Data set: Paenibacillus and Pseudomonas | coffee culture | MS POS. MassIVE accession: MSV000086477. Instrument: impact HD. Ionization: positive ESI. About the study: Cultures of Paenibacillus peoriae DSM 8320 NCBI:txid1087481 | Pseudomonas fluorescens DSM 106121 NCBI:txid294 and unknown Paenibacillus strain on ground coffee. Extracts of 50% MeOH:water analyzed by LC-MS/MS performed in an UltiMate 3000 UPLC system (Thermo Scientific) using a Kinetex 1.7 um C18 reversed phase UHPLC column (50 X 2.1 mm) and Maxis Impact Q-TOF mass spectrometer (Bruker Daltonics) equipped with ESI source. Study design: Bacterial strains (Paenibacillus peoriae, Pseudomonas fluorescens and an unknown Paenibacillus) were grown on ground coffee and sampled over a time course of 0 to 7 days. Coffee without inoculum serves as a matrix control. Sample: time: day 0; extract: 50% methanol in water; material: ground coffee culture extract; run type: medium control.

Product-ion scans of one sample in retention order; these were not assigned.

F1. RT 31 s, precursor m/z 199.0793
79.9997;4 | 92.9980;6
94.0186;4 | 96.0226;3
98.9299;4 | 107.0169;17
108.0249;34 | 109.0325;57
110.0388;4 | 111.0122;5
118.0234;4 | 120.0270;7
121.0353;81 | 122.0407;8
125.0312;21 | 132.0299;4
133.0376;69 | 134.0443;13
135.0534;100 | 136.0558;8
137.0336;18 | 145.0399;21
148.0270;3 | 151.0527;11
163.0534;60 | 164.0571;4
181.0667;12 | 199.0802;7

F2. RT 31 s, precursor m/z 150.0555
79.9997;8 | 80.9841;20
81.0070;4 | 92.0023;2
93.0106;2 | 94.0170;1
95.9978;2 | 104.0055;2
106.0207;2 | 107.0263;3
108.0006;28 | 109.0085;30
110.0139;3 | 117.0152;4
120.0034;15 | 120.0389;2
121.0074;1 | 122.0197;9
125.0068;2 | 126.0147;10
132.0408;2 | 133.0126;3
133.0355;1 | 134.0214;7
135.0288;3 | 148.0393;2
148.0755;2 | 150.0558;100

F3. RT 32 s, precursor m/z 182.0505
94.0182;9 | 95.9986;10
100.9636;6 | 107.0289;24
108.0010;43 | 109.0088;31
110.0166;12 | 118.0232;7
118.9770;7 | 120.0395;14
121.0416;6 | 122.0198;26
123.0279;35 | 126.0139;6
134.0212;12 | 135.0538;9
136.0378;100 | 137.0431;15
138.0186;12 | 138.0533;6
139.0250;15 | 151.0278;12
152.0352;7 | 162.0578;7
164.0379;21 | 180.0715;33
180.1078;14 | 182.0507;30

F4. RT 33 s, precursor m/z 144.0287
68.9800;7 | 79.9987;7
80.9842;4 | 81.0080;9
82.0145;8 | 83.9958;100
84.0312;10 | 84.9986;4
86.0107;13 | 94.0182;9
95.9981;4 | 96.0343;18
97.0363;4 | 98.0501;5
99.0223;8 | 100.0309;15
103.0049;4 | 104.0062;6
105.0003;6 | 115.0116;6
118.0237;5 | 118.9788;8
119.0194;5 | 124.0354;29
125.0390;8 | 131.0211;18
132.0310;18 | 142.0498;34

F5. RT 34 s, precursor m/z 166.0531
79.0038;4 | 79.9995;4
80.9829;3 | 91.0071;8
93.0224;7 | 94.0185;5
103.0096;68 | 104.0125;4
104.9999;4 | 107.0172;17
108.0010;7 | 108.0247;6
109.0083;9 | 118.0218;4
119.0195;16 | 120.0396;100
121.0421;11 | 122.0194;11
123.0273;10 | 124.0346;4
131.0207;3 | 133.0133;4
134.0202;3 | 136.0371;4
148.0388;6 | 164.0377;3
164.0745;3 | 166.0537;9

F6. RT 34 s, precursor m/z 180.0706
92.0024;10 | 94.0185;5
106.0211;9 | 107.0291;75
108.0011;8 | 108.0365;27
109.0081;8 | 110.0172;6
120.0397;71 | 121.0450;17
122.0194;20 | 123.0272;13
123.9986;11 | 132.0416;78
133.0132;21 | 133.0484;17
134.0205;13 | 134.0566;14
136.0375;36 | 137.0451;11
146.0240;6 | 146.0602;9
151.0270;7 | 160.0422;6
162.0575;6 | 178.0558;18
178.0915;100 | 180.0710;31

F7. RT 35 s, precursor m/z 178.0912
92.0027;7 | 93.0097;2
106.0210;5 | 107.0292;62
108.0020;2 | 108.0366;25
117.0148;2 | 120.0395;42
121.0469;10 | 122.0192;4
123.0265;3 | 125.0063;4
132.0417;48 | 133.0138;7
133.0489;11 | 134.0211;6
134.0574;7 | 136.0374;4
146.0592;4 | 148.0396;4
151.0275;3 | 159.0580;2
160.0427;2 | 160.0774;3
165.0454;3 | 176.0389;2
176.0759;3 | 178.0913;100

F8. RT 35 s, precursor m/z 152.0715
79.9994;8 | 80.9839;47
92.0023;12 | 93.0105;57
94.0160;10 | 95.9981;4
106.0213;11 | 107.0285;9
108.0004;17 | 108.0361;3
109.0084;35 | 110.0165;11
117.0164;3 | 120.0032;8
120.0382;5 | 122.0198;24
123.0267;6 | 124.0346;5
125.0065;5 | 126.0149;10
134.0215;11 | 134.0578;7
135.0278;4 | 136.0349;4
137.0095;5 | 137.0457;6
150.0556;100 | 152.0713;8

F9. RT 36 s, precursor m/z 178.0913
92.0024;7 | 93.0099;2
106.0210;6 | 107.0290;65
108.0367;28 | 117.0156;2
118.0249;2 | 120.0397;47
121.0468;14 | 122.0193;3
123.0282;2 | 125.0071;5
131.0229;2 | 132.0417;40
133.0136;3 | 133.0488;12
134.0211;5 | 134.0579;5
136.0376;5 | 146.0598;3
148.0401;3 | 150.0190;3
151.0260;2 | 159.0570;2
160.0409;3 | 165.0455;8
176.0383;2 | 178.0916;100

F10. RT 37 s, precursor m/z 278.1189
91.0073;6 | 94.0187;10
96.0349;11 | 119.0082;9
120.0404;6 | 123.0035;16
131.0096;6 | 136.0374;11
137.0220;39 | 149.0243;10
161.0271;6 | 165.0214;17
170.0277;7 | 175.0443;5
183.0503;10 | 189.0609;7
190.0587;5 | 201.0627;32
202.0628;6 | 216.0396;20
216.0752;5 | 232.1084;20
233.1105;4 | 260.1073;39
261.1108;7 | 276.1038;17
276.1389;8 | 278.1191;100

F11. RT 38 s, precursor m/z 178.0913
92.0024;8 | 93.0093;3
106.0211;7 | 107.0289;68
108.0013;4 | 108.0370;31
117.0162;3 | 120.0394;51
121.0468;17 | 122.0194;8
123.0268;3 | 125.0068;8
132.0413;44 | 133.0130;4
133.0490;11 | 134.0217;6
134.0575;5 | 136.0371;13
137.0450;3 | 146.0569;3
148.0395;4 | 150.0189;6
150.0554;3 | 160.0422;7
162.0578;4 | 165.0459;16
176.0759;3 | 178.0914;100

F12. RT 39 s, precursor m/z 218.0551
107.0291;7 | 120.0397;12
131.0339;7 | 132.0419;52
133.0453;7 | 134.0576;8
144.0441;14 | 146.0596;32
147.0641;8 | 148.0274;10
148.0755;7 | 151.0278;12
157.0512;7 | 158.0616;9
160.0319;9 | 162.0569;6
164.0375;10 | 172.0453;10
174.0592;17 | 176.0387;7
178.0184;13 | 188.0410;17
189.0470;9 | 190.0565;14
190.0920;6 | 203.0653;7
216.0751;24 | 218.0553;100

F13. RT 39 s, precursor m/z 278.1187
80.9835;12 | 91.0065;13
94.0184;12 | 98.9296;9
116.0288;13 | 119.0081;15
120.0395;10 | 123.0027;18
134.0214;9 | 136.0372;61
137.0212;25 | 137.0395;9
145.0399;12 | 148.0409;10
160.0333;10 | 164.0368;10
165.0208;12 | 183.0491;10
200.0648;11 | 201.0627;22
216.0397;17 | 216.0757;11
232.1076;19 | 234.0881;12
260.1066;38 | 276.1032;46
276.1382;24 | 278.1196;100

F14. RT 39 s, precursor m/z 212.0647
86.9967;8 | 96.0346;8
98.0502;8 | 108.0007;20
108.0380;11 | 109.0084;8
110.0530;15 | 122.0190;17
123.0272;13 | 126.0148;100
126.0510;18 | 133.0367;14
134.0212;10 | 135.0514;8
136.0381;28 | 137.0450;8
144.0652;32 | 147.0557;9
148.0389;9 | 150.0565;12
151.0500;10 | 152.0344;17
164.0369;11 | 166.0532;13
192.0733;8 | 210.0849;14
210.1224;21 | 212.0667;14

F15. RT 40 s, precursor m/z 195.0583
83.0108;7 | 95.9985;7
107.0290;6 | 108.0014;4
108.0357;3 | 108.9969;6
110.0278;24 | 114.0126;6
120.0394;5 | 122.0193;6
123.0020;13 | 123.0262;5
124.0110;4 | 125.0203;4
133.0145;4 | 134.0214;8
134.0572;6 | 136.0378;13
137.0436;4 | 138.0283;100
139.0308;7 | 148.0387;4
149.0232;4 | 150.0556;12
151.0586;4 | 164.0381;4
178.0543;6 | 195.0588;34

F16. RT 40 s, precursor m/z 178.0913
80.9839;6 | 92.0015;9
106.0212;6 | 107.0295;65
108.0002;10 | 108.0367;29
117.0150;5 | 120.0398;54
121.0462;14 | 122.0185;13
123.0268;6 | 125.0070;5
132.0414;44 | 133.0139;5
133.0480;13 | 134.0214;15
134.0566;8 | 136.0369;13
146.0239;6 | 146.0572;5
148.0387;8 | 150.0194;8
150.0549;5 | 160.0408;9
161.0343;6 | 165.0450;11
176.0762;6 | 178.0913;100

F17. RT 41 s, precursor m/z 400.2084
70.0123;36 | 80.9836;5
110.0271;8 | 126.0150;6
127.0467;65 | 128.0497;7
129.0620;12 | 138.0202;6
141.0651;46 | 147.0398;13
155.0466;100 | 156.0515;8
157.0624;12 | 163.0048;9
169.0643;48 | 184.0757;7
195.0589;28 | 198.0948;13
222.0873;6 | 226.0932;42
244.1059;87 | 245.1086;15
254.1273;11 | 284.1012;6
297.1722;7 | 301.1329;44
302.1339;7 | 398.1715;19

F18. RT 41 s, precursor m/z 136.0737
79.9993;7 | 91.0060;2
92.0022;26 | 93.0092;9
94.0183;20 | 95.0263;4
95.9988;4 | 106.0208;16
107.0290;100 | 108.0008;3
108.0333;9 | 110.0167;5
117.0156;3 | 118.0257;4
119.0215;3 | 120.0392;17
121.0475;4 | 122.0186;2
123.0273;30 | 125.0073;3
134.0213;6 | 134.0434;3
134.0559;3 | 136.0740;28

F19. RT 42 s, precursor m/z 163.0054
79.9996;11 | 88.9909;100
89.9954;13 | 94.0187;24
106.0216;14 | 107.0243;15
108.0363;11 | 109.0086;32
116.9916;31 | 118.0230;20
120.0034;13 | 120.0395;23
121.0432;14 | 122.0193;41
123.0268;33 | 133.0140;18
133.0370;11 | 134.0210;40
135.0056;29 | 136.0372;59
145.0390;18 | 147.0303;26
147.9850;29 | 148.0389;42
148.9918;23 | 149.0469;19
150.0005;12 | 161.0399;26

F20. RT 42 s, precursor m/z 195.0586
83.0112;7 | 95.9981;3
107.0292;9 | 108.0005;4
108.9973;5 | 110.0274;21
120.0387;5 | 122.0195;4
123.0025;15 | 123.0265;4
124.0001;3 | 125.0308;5
133.0146;3 | 134.0211;5
134.0573;4 | 136.0376;7
137.0348;3 | 138.0283;100
139.0311;7 | 148.0393;8
150.0203;3 | 150.0560;13
151.0596;3 | 164.0361;2
176.0397;3 | 178.0537;5
193.0677;12 | 195.0588;32

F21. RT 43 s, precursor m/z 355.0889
116.9915;4 | 135.0057;15
144.9921;13 | 163.0056;100
164.0091;9

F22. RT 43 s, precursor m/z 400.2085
70.0130;35 | 80.9840;11
110.0288;11 | 127.0466;83
141.0648;30 | 147.0397;10
155.0466;100 | 156.0494;15
163.0053;19 | 169.0636;35
169.1012;58 | 170.1189;11
176.0384;18 | 181.0411;14
195.0580;85 | 197.0991;12
198.0967;13 | 212.0661;16
226.0936;34 | 226.1312;11
227.0912;9 | 244.1065;68
245.1098;14 | 254.1275;20
272.1407;24 | 297.1747;9
301.1332;32 | 398.1696;33

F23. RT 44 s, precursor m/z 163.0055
80.9839;11 | 88.9909;100
94.0182;25 | 105.0000;12
106.0208;19 | 107.0162;12
109.0093;16 | 116.9921;37
118.0237;23 | 120.0035;11
120.0388;13 | 122.0195;40
123.0269;38 | 131.0335;14
133.0137;16 | 133.0379;14
134.0219;40 | 135.0064;52
136.0381;41 | 145.0402;15
146.0250;13 | 147.0326;21
147.9852;22 | 148.0390;62
148.9937;29 | 149.0473;38
161.0367;32 | 163.0093;13

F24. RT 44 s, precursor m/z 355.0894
116.9919;4 | 135.0060;15
144.9920;13 | 163.0056;100
164.0090;9

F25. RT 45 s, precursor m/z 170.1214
80.0000;11 | 80.9822;11
94.0190;18 | 98.0516;15
98.9621;9 | 107.0278;11
108.0021;9 | 108.0384;18
109.0317;17 | 110.0149;10
110.0536;13 | 122.0191;16
122.0559;13 | 123.0273;10
123.0635;31 | 126.0154;20
130.0258;10 | 134.0212;8
140.0342;19 | 144.0450;25
150.0201;26 | 150.0556;11
152.1087;79 | 155.0218;14
158.0485;16 | 168.0154;12
168.0326;11 | 170.1218;100

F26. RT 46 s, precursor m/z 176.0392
80.9839;47 | 81.9874;2
92.0023;5 | 93.0102;4
94.0181;5 | 106.0202;2
107.0293;21 | 108.0341;2
115.0117;3 | 120.0394;3
125.0069;9 | 130.0257;9
131.0339;12 | 132.0415;11
144.0442;51 | 145.0483;7
146.0597;9 | 173.0516;9
174.0597;100

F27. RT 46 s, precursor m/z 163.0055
79.0038;10 | 80.9835;21
88.9907;100 | 94.0185;15
106.0209;16 | 107.0278;9
109.0088;10 | 116.9925;32
118.0234;12 | 120.0038;14
120.0388;20 | 122.0197;37
123.0279;21 | 124.0348;9
133.0135;19 | 133.0374;17
134.0213;25 | 135.0061;24
136.0377;29 | 145.0410;12
146.0227;12 | 147.0312;13
147.9854;16 | 148.0397;33
148.9927;13 | 149.0476;35
161.0375;79 | 163.0085;14

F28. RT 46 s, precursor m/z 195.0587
80.0001;3 | 83.0113;6
107.0282;4 | 108.0012;7
108.9982;3 | 110.0281;22
120.0399;4 | 122.0208;3
123.0020;13 | 124.0044;2
126.0159;2 | 132.0409;2
133.0135;2 | 134.0214;4
135.0540;6 | 136.0375;9
137.0441;4 | 138.0286;100
139.0311;6 | 148.0390;4
150.0557;9 | 151.0598;2
164.0369;5 | 175.0555;5
178.0544;3 | 193.0708;5
193.1045;4 | 195.0590;34

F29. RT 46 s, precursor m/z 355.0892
116.9918;5 | 135.0057;15
144.9917;11 | 163.0055;100
164.0089;10

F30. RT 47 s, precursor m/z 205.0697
91.0071;9 | 107.0294;6
108.0009;4 | 115.0121;22
117.0167;15 | 118.0236;100
119.0268;8 | 122.0192;5
126.9996;4 | 130.0258;21
132.0418;36 | 133.0449;4
134.0218;6 | 142.0280;26
143.0359;47 | 144.0436;49
145.0456;6 | 146.0239;92
146.0579;4 | 147.0281;10
148.0398;6 | 155.0257;4
159.0579;16 | 160.0423;10
161.0462;4 | 170.0276;18
176.0759;4 | 188.0413;17

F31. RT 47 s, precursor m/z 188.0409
91.0071;22 | 103.0089;3
109.0095;3 | 115.0120;45
116.0167;10 | 117.0162;23
118.0238;100 | 119.0269;7
128.0084;3 | 132.0417;8
133.0127;4 | 134.0211;4
140.0131;2 | 141.0216;4
142.0282;29 | 143.0361;84
144.0437;41 | 145.0474;5
146.0238;41 | 147.0280;8
148.0387;3 | 155.0250;6
160.0412;3 | 160.0788;8
162.0574;3 | 170.0283;11
186.0616;2 | 188.0403;8

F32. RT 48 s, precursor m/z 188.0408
91.0070;18 | 105.9857;4
115.0121;36 | 116.0164;6
117.0171;14 | 118.0237;100
119.0273;6 | 120.0389;2
126.9996;4 | 128.0102;2
130.0260;3 | 132.0420;7
133.0145;5 | 134.0206;3
142.0286;31 | 143.0357;82
144.0432;39 | 145.0457;4
146.0242;31 | 147.0292;4
155.0252;4 | 160.0417;4
160.0783;9 | 170.0267;12
172.0436;3 | 186.0629;3
186.1178;3 | 188.0421;7

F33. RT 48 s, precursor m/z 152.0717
79.9994;4 | 80.9844;12
92.0006;3 | 93.0107;8
94.0172;4 | 95.9981;100
97.0031;3 | 106.0212;4
108.0012;6 | 109.0091;21
110.0169;18 | 111.0234;4
117.0156;2 | 120.0397;3
122.0181;10 | 123.0262;4
124.0354;15 | 126.0152;6
134.0214;11 | 135.0283;6
136.0009;2 | 136.0376;3
137.0446;4 | 139.0251;9
141.0051;3 | 148.0388;2
150.0553;35 | 152.0715;14

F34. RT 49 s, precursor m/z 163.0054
88.9907;100 | 94.0190;15
106.0205;28 | 108.0014;16
108.0381;14 | 109.0081;25
116.9928;32 | 117.0133;15
118.0225;20 | 120.0387;24
121.0444;16 | 122.0191;68
123.0276;15 | 130.0246;16
133.0134;26 | 133.0370;29
134.0209;50 | 135.0065;25
136.0375;49 | 145.0392;27
146.0249;27 | 147.0320;32
147.9863;28 | 148.0391;41
148.9940;22 | 149.0488;37
161.0381;97 | 163.0090;19

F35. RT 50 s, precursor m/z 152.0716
79.9989;5 | 80.9838;11
93.0102;6 | 93.9821;10
94.0182;6 | 95.9981;100
97.0018;6 | 106.0207;6
107.0255;4 | 107.9997;4
109.0094;13 | 110.0161;20
111.0233;4 | 117.0159;4
120.0034;3 | 122.0196;14
123.0277;7 | 124.0357;12
126.0144;7 | 134.0220;13
135.0285;6 | 136.0010;18
136.0342;3 | 137.0459;4
139.0251;7 | 150.0194;3
150.0558;34 | 152.0704;13

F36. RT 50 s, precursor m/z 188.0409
91.0067;29 | 105.9839;20
115.0120;49 | 116.0206;9
117.0166;26 | 118.0238;100
119.0301;10 | 130.0258;17
132.0403;32 | 133.0136;32
134.0217;21 | 140.1041;11
142.0273;34 | 143.0358;100
144.0436;82 | 145.0445;20
146.0236;42 | 146.0479;13
158.0593;13 | 159.0565;12
160.0430;21 | 160.0777;50
162.0210;16 | 170.0291;16
172.0428;32 | 186.0616;22
186.1177;11 | 188.0413;30

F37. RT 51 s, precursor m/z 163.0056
88.9904;100 | 93.0100;30
94.0184;35 | 106.0201;21
107.0185;23 | 109.0090;36
116.9921;32 | 117.0152;18
118.0233;29 | 120.0388;27
122.0199;64 | 123.0257;25
133.0134;40 | 133.0374;50
134.0206;43 | 135.0252;18
135.0530;25 | 136.0371;60
145.0401;43 | 146.0224;40
146.0548;18 | 147.0303;54
147.9851;35 | 148.0389;55
148.9930;41 | 149.0465;32
161.0373;49 | 161.0742;18

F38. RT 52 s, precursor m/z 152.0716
79.9994;7 | 80.9837;16
92.0018;6 | 93.0096;16
93.9812;7 | 94.0173;7
95.9978;100 | 106.0211;9
107.0198;5 | 108.0004;15
109.0085;18 | 110.0156;22
120.0030;6 | 122.0190;16
123.0277;9 | 124.0352;13
126.0152;9 | 134.0208;21
134.0562;5 | 135.0254;6
136.0014;22 | 136.0371;7
136.0610;5 | 137.0459;6
139.0248;9 | 150.0198;7
150.0560;50 | 152.0729;20

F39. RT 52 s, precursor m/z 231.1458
86.0475;3 | 137.0219;2
144.0441;2 | 154.0298;3
172.0436;8 | 182.0282;2
200.0419;35 | 201.0457;5
214.0595;4 | 215.0676;100
216.0708;17

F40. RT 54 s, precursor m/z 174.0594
80.9835;7 | 91.0072;2
92.0026;3 | 93.0105;4
94.0188;3 | 103.0093;2
106.0210;2 | 107.0290;18
108.0333;1 | 115.0123;3
117.0174;2 | 118.0226;1
120.0393;6 | 125.0070;8
130.0260;9 | 131.0340;11
132.0417;9 | 133.0136;3
134.0217;7 | 144.0441;45
145.0474;4 | 146.0233;2
146.0602;9 | 148.0401;6
158.0281;1 | 159.0322;1
172.0444;2 | 174.0594;100

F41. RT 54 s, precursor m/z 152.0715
79.0039;7 | 79.9993;13
80.9838;29 | 93.0107;24
94.0189;8 | 95.9978;100
106.0213;14 | 107.0154;7
108.0005;21 | 108.0243;11
108.0369;11 | 109.0085;20
110.0165;24 | 117.0164;14
120.0398;9 | 122.0197;30
123.0272;14 | 124.0340;11
126.0148;15 | 132.0057;9
134.0221;34 | 135.0289;10
136.0635;12 | 137.0468;16
139.0255;15 | 150.0554;83
150.0924;8 | 152.0717;35

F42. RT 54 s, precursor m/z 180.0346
88.9907;57 | 91.0061;18
106.0211;15 | 107.0290;50
108.0007;18 | 108.0358;20
109.0091;17 | 111.9962;17
116.9914;57 | 118.0234;15
120.0402;50 | 121.0454;18
122.0194;39 | 123.0256;28
132.0421;38 | 133.0486;15
134.0213;47 | 135.0059;100
136.0372;23 | 144.9920;27
147.0317;20 | 148.0400;24
150.0551;24 | 162.0564;21
163.0057;57 | 178.0552;63
178.0916;67 | 180.0329;15

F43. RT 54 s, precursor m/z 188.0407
84.0323;4 | 95.9986;6
115.0125;21 | 117.0152;8
118.0232;14 | 128.0093;8
130.0249;4 | 131.0226;5
132.0391;8 | 133.0134;8
134.0213;8 | 140.1060;14
142.0283;14 | 143.0357;11
144.0446;17 | 145.0415;5
146.0240;13 | 146.0498;4
147.0307;5 | 159.0324;6
160.0417;28 | 160.0782;9
161.0397;4 | 162.0566;7
170.0275;15 | 186.0606;5
186.1181;6 | 188.0410;100

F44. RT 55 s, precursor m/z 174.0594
80.9837;9 | 91.0069;2
92.0027;3 | 93.0105;4
94.0175;3 | 103.0091;2
104.0069;1 | 106.0220;4
107.0290;19 | 115.0119;2
117.0155;2 | 120.0396;15
125.0070;8 | 130.0263;8
131.0338;12 | 132.0409;10
133.0147;2 | 133.0420;1
134.0217;15 | 144.0441;42
145.0478;6 | 146.0233;2
146.0597;9 | 147.0607;2
148.0397;6 | 159.0341;2
172.0440;3 | 174.0598;100

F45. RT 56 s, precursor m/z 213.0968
79.9989;15 | 108.0009;10
117.0148;8 | 120.0397;12
121.0330;20 | 122.0429;65
123.0508;99 | 126.0145;16
134.0451;15 | 135.0534;100
136.0573;13 | 138.0166;8
139.0486;13 | 147.0559;65
148.0628;15 | 149.0716;81
150.0747;12 | 151.0515;29
152.0361;11 | 159.0570;16
165.0712;19 | 166.0539;15
171.0586;9 | 177.0708;56
178.0752;8 | 195.0844;16
211.0882;9 | 213.0973;22

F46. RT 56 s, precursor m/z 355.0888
116.9915;5 | 135.0059;14
144.9923;13 | 163.0054;100
164.0093;10 | 195.0577;3

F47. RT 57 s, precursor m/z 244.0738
79.9994;2 | 84.0314;5
107.0282;2 | 108.0008;92
109.0055;6 | 120.0393;2
122.0192;17 | 123.0035;100
124.0073;7 | 125.0180;2
126.0149;8 | 134.0220;8
141.9953;4 | 198.0630;3
216.0750;2 | 226.0621;2
242.0928;3 | 244.0742;92

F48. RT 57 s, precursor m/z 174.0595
80.9835;8 | 91.0070;2
92.0026;5 | 93.0101;4
94.0184;4 | 103.0097;2
104.0059;3 | 106.0213;5
107.0289;24 | 115.0122;2
117.0159;2 | 118.0238;2
120.0394;23 | 125.0072;9
130.0255;10 | 131.0338;13
132.0417;12 | 133.0133;3
133.0480;2 | 134.0217;23
144.0439;39 | 145.0473;5
146.0604;8 | 148.0397;9
158.0252;2 | 160.0294;3
172.0450;2 | 174.0597;100

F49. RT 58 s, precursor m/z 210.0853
95.9987;15 | 107.0286;19
108.0377;14 | 120.0398;18
122.0194;30 | 123.0513;15
124.0350;20 | 126.0149;31
128.0313;39 | 134.0219;27
136.0370;32 | 137.0428;18
146.0224;13 | 147.0318;15
148.0388;36 | 149.0471;24
149.0715;18 | 150.0551;32
152.0359;18 | 162.0579;24
164.0376;17 | 164.0736;95
165.0767;15 | 166.0558;19
192.0710;25 | 208.0710;15
208.1064;35 | 210.0856;100

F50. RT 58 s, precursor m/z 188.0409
91.0069;16 | 95.9973;13
115.0123;39 | 116.0087;10
117.0160;24 | 118.0234;52
128.0095;28 | 132.0420;18
133.0163;10 | 134.0229;14
142.0273;25 | 143.0357;30
144.0437;31 | 145.0409;13
146.0231;31 | 146.0473;15
147.0301;18 | 148.0037;17
149.0111;14 | 159.0337;13
160.0421;34 | 160.0776;19
162.0210;10 | 162.0596;10
170.0270;17 | 175.0311;10
186.0595;13 | 188.0409;100

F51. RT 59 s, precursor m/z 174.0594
80.9839;8 | 91.0068;2
92.0025;4 | 93.0099;3
94.0182;5 | 103.0093;2
104.0043;2 | 106.0213;4
107.0290;18 | 108.0344;2
115.0124;2 | 120.0395;22
125.0069;7 | 130.0256;9
131.0337;12 | 132.0407;13
133.0139;3 | 133.0484;2
134.0215;20 | 144.0442;48
145.0488;7 | 146.0230;3
146.0601;7 | 148.0397;9
159.0318;3 | 160.0296;4
172.0456;3 | 174.0597;100
